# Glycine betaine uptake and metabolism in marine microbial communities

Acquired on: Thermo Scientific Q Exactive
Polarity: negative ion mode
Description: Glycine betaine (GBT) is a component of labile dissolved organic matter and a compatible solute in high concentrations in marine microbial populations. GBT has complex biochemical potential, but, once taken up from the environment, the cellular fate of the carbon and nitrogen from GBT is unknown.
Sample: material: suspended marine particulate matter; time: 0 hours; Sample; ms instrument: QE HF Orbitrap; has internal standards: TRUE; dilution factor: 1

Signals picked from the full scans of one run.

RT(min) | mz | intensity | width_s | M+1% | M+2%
21.19 | 164.082 | 1.5e5 | 18 | - | -
21.19 | 151.050 | 1.5e5 | 10 | - | -
21.19 | 165.041 | 1.4e5 | 13 | - | -
21.19 | 110.023 | 1.3e5 | 10 | - | -
21.19 | 104.024 | 1.2e5 | 7 | - | -
21.19 | 162.030 | 1.1e5 | 9 | - | -
21.19 | 96.969 | 9.8e4 | 17 | - | -
21.19 | 180.077 | 8.9e4 | 6 | - | -
21.21 | 133.984 | 1.0e5 | 8 | - | -
21.22 | 213.089 | 9.9e4 | 18 | - | -
21.22 | 211.073 | 9.1e4 | 8 | - | -
21.24 | 61.008 | 1.3e5 | 14 | - | -
21.24 | 63.999 | 1.2e5 | 6 | - | -
21.26 | 183.067 | 1.5e5 | 11 | - | -
21.26 | 203.093 | 1.2e5 | 20 | - | -
21.27 | 120.056 | 7.4e5 | 18 | - | -
21.27 | 90.008 | 5.4e5 | 11 | - | -
21.27 | 119.024 | 3.5e5 | 9 | - | -
21.27 | 144.056 | 2.5e5 | 11 | - | -
21.27 | 174.066 | 1.9e5 | 20 | - | -
21.27 | 199.062 | 1.3e5 | 10 | - | -
21.27 | 203.928 | 1.1e5 | 11 | - | -
21.27 | 158.035 | 1.1e5 | 8 | - | -
21.29 | 60.869 | 6.3e5 | 19 | - | -
21.29 | 61.027 | 2.8e5 | 25 | - | -
21.30 | 172.976 | 2.4e5 | 16 | - | -
21.30 | 60.979 | 1.7e5 | 13 | - | -
21.32 | 205.073 | 1.7e5 | 9 | - | -
21.32 | 190.974 | 1.7e5 | 12 | - | -
21.32 | 76.969 | 1.0e5 | 13 | - | -
21.33 | 256.911 | 1.3e5 | 29 | - | -
21.35 | 60.947 | 3.1e5 | 9 | - | -
21.35 | 249.970 | 1.6e5 | 37 | - | -
21.37 | 130.040 | 8.1e5 | 10 | - | -
21.37 | 108.019 | 7.5e5 | 5 | - | -
21.37 | 97.039 | 6.0e5 | 5 | - | -
21.37 | 111.055 | 5.9e5 | 6 | - | -
21.37 | 65.997 | 5.6e5 | 8 | - | -
21.37 | 107.043 | 5.4e5 | 9 | - | -
21.37 | 137.035 | 4.4e5 | 8 | - | -
21.37 | 69.008 | 3.6e5 | 9 | - | -
21.37 | 84.019 | 2.4e5 | 12 | - | -
21.37 | 127.050 | 2.0e5 | 13 | - | -
21.37 | 176.046 | 2.0e5 | 4 | - | -
21.37 | 108.055 | 1.7e5 | 7 | - | -
21.37 | 89.013 | 1.7e5 | 15 | - | -
21.37 | 222.914 | 1.7e5 | 27 | - | -
21.37 | 110.043 | 1.7e5 | 29 | - | -
21.37 | 110.023 | 1.4e5 | 5 | - | -
21.37 | 200.057 | 1.3e5 | 16 | - | -
21.37 | 191.093 | 1.3e5 | 6 | - | -
21.37 | 73.016 | 1.2e5 | 6 | - | -
21.37 | 129.030 | 1.1e5 | 13 | - | -
21.38 | 232.924 | 1.3e5 | 9 | - | -
21.38 | 248.922 | 1.2e5 | 9 | - | -
21.38 | 96.969 | 9.8e4 | 10 | - | -
21.38 | 204.089 | 9.1e4 | 7 | - | -
21.40 | 61.016 | 8.7e5 | 9 | - | -
21.40 | 76.987 | 3.5e5 | 7 | - | -
21.40 | 138.030 | 2.3e5 | 8 | - | -
21.40 | 98.035 | 2.0e5 | 6 | - | -
21.40 | 134.071 | 1.8e5 | 14 | - | -
21.40 | 173.082 | 1.6e5 | 7 | - | -
21.40 | 160.062 | 1.1e5 | 7 | - | -
21.41 | 61.017 | 6.6e5 | 5 | - | -
21.43 | 75.993 | 2.9e5 | 207 | - | -
21.43 | 60.974 | 1.6e5 | 23 | - | -
21.44 | 60.957 | 2.5e5 | 13 | - | -
21.44 | 61.003 | 2.5e5 | 7 | - | -
21.44 | 63.999 | 1.4e5 | 10 | - | -
21.44 | 61.010 | 1.2e5 | 23 | - | -
21.46 | 227.825 | 1.9e5 | 6 | - | -
21.46 | 183.067 | 1.1e5 | 9 | - | -
21.48 | 228.089 | 1.1e5 | 11 | - | -
21.49 | 190.974 | 1.5e5 | 6 | - | -
21.55 | 100.003 | 1.0e6 | 5 | - | -
21.55 | 127.050 | 2.4e5 | 6 | - | -
